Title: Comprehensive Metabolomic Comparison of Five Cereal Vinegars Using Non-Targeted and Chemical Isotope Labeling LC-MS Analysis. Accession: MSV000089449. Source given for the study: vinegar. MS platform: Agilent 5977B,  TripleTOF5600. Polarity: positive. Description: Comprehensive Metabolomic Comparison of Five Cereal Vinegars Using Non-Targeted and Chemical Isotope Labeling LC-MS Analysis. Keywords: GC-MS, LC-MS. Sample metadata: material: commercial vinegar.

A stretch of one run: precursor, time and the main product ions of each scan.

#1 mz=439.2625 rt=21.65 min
strong (>30%): 70.0664 214.1204 393.1929
medium (5-30%): 213.1116 213.1248 276.1860 290.0707 357.1532 373.1645 375.1638 375.1811 421.3443
weak (<5%): 71.0689 117.0683 163.1451 199.1515

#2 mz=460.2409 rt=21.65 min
strong (>30%): 460.2398
medium (5-30%): 235.1042 363.1893
weak (<5%): 86.1010 138.0477 266.1469 335.1966 371.2096 371.2253

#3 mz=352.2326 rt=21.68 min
strong (>30%): 335.1918 352.2283
medium (5-30%): 67.0545 81.0727 95.0834 163.0408 225.0696 237.0823 279.2273
weak (<5%): 79.0557 93.0678 282.1556

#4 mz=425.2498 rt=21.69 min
strong (>30%): 266.0612 335.2117 387.1899 425.2556
medium (5-30%): 208.1256 253.0578 365.1903 369.1723 387.1469
weak (<5%): 349.1366 351.1489 351.1647 407.2955

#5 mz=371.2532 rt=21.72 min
strong (>30%): 73.0488 250.9676 266.9987 355.0690
medium (5-30%): 86.0975 160.1337 178.9674 209.0862 222.9371 223.0972 248.9880 265.0162 266.1522 281.0505 285.0041 317.1786 335.1859 353.2010

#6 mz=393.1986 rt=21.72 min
strong (>30%): 149.0272 150.0203
medium (5-30%): 93.0718 149.1018 167.0357 294.1849 339.2243 347.1656

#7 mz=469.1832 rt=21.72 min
strong (>30%): 335.1854 371.2137
medium (5-30%): 143.0850 237.0681 371.1945

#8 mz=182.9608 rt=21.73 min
strong (>30%): 55.9410 56.9445 77.0377
medium (5-30%): 55.9340 72.9397 80.9756 91.0541 97.9639 98.9831 100.9338 105.0312 115.0558 155.0649 181.0741
weak (<5%): 51.0286 115.0455

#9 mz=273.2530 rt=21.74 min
strong (>30%): 81.0732 175.1439
medium (5-30%): 55.0569 67.0567 95.0832 95.0942 109.1006 116.0597 119.0834 129.0899 228.1967 228.2063
weak (<5%): 83.0891 151.1438

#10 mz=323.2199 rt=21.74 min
strong (>30%): 165.0978 323.2209
medium (5-30%): 96.0517 123.1180 153.0889 167.1103

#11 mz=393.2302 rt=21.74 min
strong (>30%): 393.2269
medium (5-30%): 150.0280 151.0331 375.2135
weak (<5%): 67.0569 149.0302

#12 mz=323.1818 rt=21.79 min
strong (>30%): 93.0698 96.0422 118.0524 251.1677

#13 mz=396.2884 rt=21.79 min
strong (>30%): 67.0587 396.2931
medium (5-30%): 131.0869 136.1215 221.9482

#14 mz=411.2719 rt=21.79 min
strong (>30%): 369.1657
medium (5-30%): 79.0544 351.2125

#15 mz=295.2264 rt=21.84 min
strong (>30%): 249.2244 277.2119 295.2238
medium (5-30%): 67.0555 79.0512 79.0582 81.0694 93.0746 127.8607 128.0571 131.0820 151.1110 241.1905
weak (<5%): 53.0412

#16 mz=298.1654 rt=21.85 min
strong (>30%): 249.9900 266.0248 282.0535
medium (5-30%): 134.1047 191.0013 192.0038 208.0291 266.0060 267.9926 281.1232 282.0746
weak (<5%): 156.8957 205.0164

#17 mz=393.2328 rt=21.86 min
strong (>30%): 234.1453 393.2270
medium (5-30%): 86.0960 149.0162 150.0220 221.0840
weak (<5%): 86.1071 96.0474 149.0306

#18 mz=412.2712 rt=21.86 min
strong (>30%): 412.2723
medium (5-30%): 67.0524 371.2187
weak (<5%): 185.1344

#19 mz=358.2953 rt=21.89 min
strong (>30%): 341.1003
medium (5-30%): 77.0406 81.0690 142.0840 168.0650 256.1404
weak (<5%): 55.9412 119.0827

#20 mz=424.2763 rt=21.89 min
strong (>30%): 424.2736
medium (5-30%): 231.1236 334.1371 342.2134 352.1676 370.1625 388.2005
weak (<5%): 255.0675

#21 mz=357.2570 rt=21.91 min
strong (>30%): 357.2558
medium (5-30%): 87.0411 115.0342 115.0431 205.0776 245.0975 269.0097 303.1836 303.2079 321.2169
weak (<5%): 239.1051 257.2241 265.0133 339.2055

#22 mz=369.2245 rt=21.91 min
strong (>30%): 165.0244 195.0655 251.0914 251.1205 333.1807 333.2052 369.2191
medium (5-30%): 125.0958 238.9927

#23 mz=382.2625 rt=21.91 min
strong (>30%): 382.2673
medium (5-30%): 70.0663 223.1100
weak (<5%): 86.0931 125.0288

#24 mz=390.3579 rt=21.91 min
strong (>30%): 268.9958 357.0559
medium (5-30%): 73.0500 266.9939 373.0871

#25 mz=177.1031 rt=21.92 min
strong (>30%): 55.9381 72.9378
medium (5-30%): 56.9669 71.9315 84.9596 98.9741
weak (<5%): 79.0550

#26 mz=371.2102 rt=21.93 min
strong (>30%): 73.0483 250.9667 266.9977 371.2119
medium (5-30%): 129.0551 133.0127 147.0688 206.9971 222.9326 248.9852 265.0179 268.9835 281.0521 285.0091 335.1873 353.1957 355.0670 355.0880

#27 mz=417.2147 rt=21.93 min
strong (>30%): 335.1867 371.2085
medium (5-30%): 237.0815 317.1705 353.1986
weak (<5%): 123.0117 167.0382 181.0508 195.1031 209.0866 211.0559 213.0817 223.0589 235.1035 241.0831 271.1168 319.2226 371.2558

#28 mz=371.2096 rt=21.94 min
strong (>30%): 73.0480 250.9695 266.9986 355.0705 371.2100
medium (5-30%): 129.0518 222.9347 248.9861 265.0211 281.0472 335.1860
weak (<5%): 147.0655 149.0484 178.9656 206.9997 207.0291 268.9752 285.0031

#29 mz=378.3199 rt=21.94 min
strong (>30%): 279.2299 360.2520
medium (5-30%): 81.0704 93.0691 234.1492 261.2220 297.2432 337.1754 343.2483 360.2658

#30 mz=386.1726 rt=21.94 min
strong (>30%): 182.0470 198.0252 227.0381 228.0413 239.0363 368.1847
medium (5-30%): 55.9373 72.9350 93.0681 123.0806 128.9691 139.9874 147.1105 149.0985 257.0471 270.0630 323.0821 351.2177
